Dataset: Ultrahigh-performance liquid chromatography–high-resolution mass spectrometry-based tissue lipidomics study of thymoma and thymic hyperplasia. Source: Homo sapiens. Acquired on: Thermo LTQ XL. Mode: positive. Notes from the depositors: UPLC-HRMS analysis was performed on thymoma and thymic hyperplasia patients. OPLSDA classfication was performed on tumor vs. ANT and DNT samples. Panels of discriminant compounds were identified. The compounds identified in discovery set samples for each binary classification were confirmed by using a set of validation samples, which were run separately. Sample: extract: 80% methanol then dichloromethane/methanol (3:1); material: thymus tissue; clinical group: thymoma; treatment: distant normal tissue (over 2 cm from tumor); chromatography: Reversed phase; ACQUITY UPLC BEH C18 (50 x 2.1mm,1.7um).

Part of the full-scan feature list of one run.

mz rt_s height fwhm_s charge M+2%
118.086 2 1.3e5 7 - -
102.127 3 3.1e5 10 - -
118.085 3 1.2e5 6 - -
102.127 8 3.1e5 7 - -
177.033 8 1.1e5 24 - -
132.101 9 1.1e5 12 - -
174.160 14 9.0e4 8 - -
102.127 15 3.3e5 5 - -
102.127 18 3.4e5 6 - -
118.086 21 1.1e5 5 - -
102.127 22 3.4e5 5 - -
132.101 24 1.1e5 7 - -
174.160 24 8.5e4 14 - -
102.127 28 5.3e5 8 - -
104.106 31 4.2e6 3 1 -
102.127 31 3.8e6 4 1 -
106.086 31 2.1e5 6 - -
476.305 31 9.4e4 5 1 -
102.127 32 4.3e6 6 1 -
130.159 32 1.5e6 3 1 -
150.112 32 4.4e5 5 - -
317.241 32 3.5e5 4 1 -
344.228 32 3.1e5 5 1 -
388.254 32 2.9e5 5 1 -
118.086 32 2.8e5 7 - -
300.202 32 2.2e5 5 1 -
432.279 32 1.7e5 5 1 -
162.112 32 1.3e5 7 - -
137.045 32 1.1e5 6 - -
132.076 32 1.1e5 5 - -
218.211 33 4.6e6 5 1 -
104.106 33 4.3e6 4 1 -
102.127 33 3.6e6 3 1 -
262.238 33 2.6e6 6 1 -
292.181 33 7.0e5 6 1 -
306.264 33 4.7e5 6 1 -
268.181 33 3.3e5 6 1 -
174.185 33 2.3e5 5 1 -
132.101 33 1.7e5 12 - -
158.964 33 1.5e5 5 - -
161.107 33 1.5e5 5 - -
139.050 33 1.0e5 6 - -
256.176 33 9.3e4 5 - -
130.159 34 1.4e6 4 1 -
257.222 34 1.9e5 5 - -
541.211 34 1.5e5 5 1 -
340.157 34 9.4e4 5 1 15
246.243 35 5.0e6 5 1 -
290.269 35 2.7e6 5 1 -
334.295 35 5.2e5 5 1 -
100.075 35 4.6e5 5 1 -
244.191 35 2.7e5 5 1 -
530.232 35 2.6e5 5 1 -
273.254 35 2.3e5 5 - -
439.191 35 2.1e5 5 1 -
202.216 35 1.6e5 5 - -
216.196 35 1.3e5 5 - -
404.207 35 1.5e6 5 1 -
425.135 35 1.6e5 4 - -
214.180 35 1.5e5 5 - -
387.179 35 1.1e5 5 1 -
544.361 35 9.0e4 4 1 -
453.167 36 1.3e6 4 1 2
228.196 36 1.1e6 5 1 -
437.192 36 1.7e5 5 1 -
488.298 36 1.4e5 10 - -
867.369 37 2.1e5 4 1 -
406.352 37 1.3e5 6 1 -
274.259 37 8.4e4 7 1 -
432.238 38 1.6e7 7 1 3
460.269 38 8.5e6 9 1 -
362.326 38 3.2e6 6 1 1
274.267 38 2.0e5 8 1 -
318.300 39 1.5e7 7 1 1
415.211 39 2.3e6 7 1 1
688.479 39 1.7e6 5 1 4
846.440 39 3.1e5 5 1 11
732.501 39 1.2e5 5 1 13
274.274 40 3.0e7 6 1 1
644.451 40 4.6e5 4 1 6
230.248 41 1.4e6 5 1 -
437.175 41 3.8e5 5 1 -
286.310 42 2.0e5 5 1 -
274.282 42 1.6e5 4 1 -
439.190 43 1.1e5 4 1 -
272.259 43 8.3e5 5 1 -
530.232 43 3.1e5 5 1 -
256.263 43 1.2e5 4 - -
346.331 44 5.6e6 5 1 1
390.357 44 1.1e6 5 1 -
294.206 44 1.6e5 5 - -
302.305 45 9.7e6 5 1 1
206.096 45 9.8e4 5 1 -
500.276 46 9.7e5 5 1 -
258.279 47 6.3e5 6 1 -
476.277 48 5.7e5 5 1 -
368.425 48 3.7e5 5 1 -
279.159 48 3.4e5 6 1 -
102.127 48 3.2e5 10 - -
799.327 48 1.6e5 5 1 10
400.168 48 1.4e5 5 2 -
444.331 48 8.8e4 5 1 -
526.292 49 1.5e6 5 1 -
370.331 49 2.0e5 5 1 -
415.389 49 1.7e5 4 1 -
400.305 49 1.1e5 5 1 -
544.339 50 1.1e6 5 1 -
452.277 50 2.3e5 5 1 -
494.323 50 2.0e5 4 1 -
520.339 51 8.4e6 5 1 4
502.293 51 5.3e6 6 1 3
418.389 51 3.1e5 5 1 -
284.331 51 2.4e5 5 1 -
300.290 51 2.3e5 6 1 -
368.316 51 1.6e5 5 1 -
334.310 51 8.3e4 5 1 -
1003.575 51 8.3e4 4 - -
374.363 52 1.9e6 5 1 1
528.307 52 5.3e5 6 1 -
979.577 52 2.7e5 5 1 12
324.290 52 1.9e5 5 1 -
997.622 52 1.5e5 5 1 -
478.293 53 1.6e7 6 1 3
330.336 53 4.1e6 5 1 1
955.579 53 8.1e5 5 1 7
502.328 53 2.4e5 6 1 -
400.378 54 5.4e5 5 1 -
523.244 54 2.7e5 4 1 -
1004.621 54 2.6e5 4 1 14
550.444 54 2.3e5 4 1 4
502.314 54 1.3e7 5 1 5
356.352 54 1.4e6 5 1 1
485.289 54 1.2e6 5 1 2
986.598 54 6.1e5 4 1 13
286.310 54 1.9e5 5 1 -
1007.524 54 1.5e5 4 1 -
530.346 55 1.1e7 5 1 6
336.326 56 6.7e5 5 1 1
352.321 57 2.1e6 6 1 1
399.394 57 8.3e5 5 1 1
121.122 57 1.2e5 42 - -
980.619 57 8.7e4 5 1 18
496.339 58 3.0e6 5 1 2
397.378 58 1.1e6 6 1 -
530.327 58 4.1e5 5 1 3
300.289 58 1.7e5 5 - -
424.362 58 8.5e4 5 1 -
522.354 59 2.9e6 6 1 2
454.292 59 3.5e5 6 1 -
326.305 59 2.7e5 6 1 -
480.308 60 4.4e6 7 1 2
102.127 60 2.3e5 4 - -
534.449 60 1.5e5 5 1 -
380.336 60 1.4e5 5 1 -
463.377 61 8.8e4 4 1 -
402.394 62 7.1e5 6 1 1
326.378 62 2.7e5 6 1 -
336.310 62 1.5e5 5 1 -
506.322 62 1.4e5 6 1 -
328.320 62 1.2e5 6 1 -
358.367 63 2.7e6 5 1 2
292.284 63 9.3e4 5 1 -
429.368 64 2.3e5 6 1 -
280.263 65 1.7e5 6 1 -
578.476 65 9.0e4 5 1 -
102.127 66 3.1e5 5 - -
512.336 66 2.8e5 7 1 3
314.341 66 8.9e4 5 1 -
399.394 68 8.2e5 6 1 1
354.336 68 7.1e5 6 1 1
102.127 68 3.1e5 6 1 -
460.269 69 3.7e5 16 1 2
572.393 70 1.2e5 5 1 4
431.384 73 3.3e6 6 1 2
173.132 73 1.9e5 4 1 -
228.196 74 2.2e6 11 1 -
227.212 74 1.5e5 5 1 -
524.370 75 4.1e5 7 1 2
282.279 77 5.2e5 8 1 1
563.550 77 3.3e5 7 1 3
408.308 79 1.1e6 6 1 1
482.323 79 1.6e5 6 1 -
424.282 79 1.2e5 6 1 3
244.191 80 1.7e6 11 1 1
386.326 80 3.8e5 11 1 -
691.528 80 2.0e5 5 1 4
132.101 82 1.1e5 14 - -
565.402 82 1.0e5 5 1 6
544.362 82 8.4e4 10 1 4
177.033 84 8.7e4 30 - -
102.127 85 2.8e5 4 - -
572.393 85 2.3e5 8 1 3
460.268 85 1.3e5 12 1 2
334.310 88 8.7e4 11 1 -
102.127 89 3.3e5 12 - -
118.086 92 1.2e5 9 - -
174.160 92 8.4e4 18 - -
102.127 98 3.2e5 9 - -
177.033 98 1.0e5 21 - -
102.127 101 3.1e5 6 - -
